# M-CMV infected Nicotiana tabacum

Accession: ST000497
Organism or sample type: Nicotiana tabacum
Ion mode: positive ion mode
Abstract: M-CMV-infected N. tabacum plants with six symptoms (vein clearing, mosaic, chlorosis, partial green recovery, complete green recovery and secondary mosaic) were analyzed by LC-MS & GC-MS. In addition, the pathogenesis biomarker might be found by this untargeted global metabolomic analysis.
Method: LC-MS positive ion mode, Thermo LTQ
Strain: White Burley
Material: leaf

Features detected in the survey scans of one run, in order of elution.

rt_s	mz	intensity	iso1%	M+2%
194	448.4	3.1e4	-	-
194	299.2	2.8e4	-	-
194	490.4	2.4e4	-	-
194	517.1	2.3e4	-	-
194	539.6	1.8e4	-	-
194	470.3	1.6e4	-	-
194	685.7	4.3e4	-	-
194	540.2	4.0e4	-	-
194	298.2	3.2e4	-	-
194	379.1	2.9e4	-	-
194	871.9	2.5e4	45	-
194	449.1	2.3e4	-	-
194	400.2	2.0e4	-	-
194	303.4	2.0e4	-	-
194	510.5	1.8e4	-	-
194	262.2	1.7e4	-	-
194	700.1	2.9e4	60	-
194	468.0	1.9e4	-	-
194	422.1	1.4e4	-	-
194	760.4	1.4e4	-	-
194	505.2	1.4e4	-	-
195	210.1	7.1e4	-	-
195	999.7	3.6e4	-	-
195	511.5	2.6e4	36	-
195	346.3	2.0e4	-	-
195	577.5	1.9e4	-	-
195	386.2	1.9e4	-	-
195	248.1	1.4e4	-	-
195	189.1	4.9e4	-	-
195	491.6	4.3e4	-	-
195	347.3	4.2e4	-	-
195	305.2	3.8e4	34	-
195	214.1	3.6e4	-	-
195	295.9	3.4e4	-	-
195	807.5	3.3e4	40	-
195	115.1	2.4e4	-	-
195	573.3	1.8e4	-	-
195	297.0	1.4e4	-	-
195	578.3	1.4e4	-	-
195	735.8	1.4e4	-	-
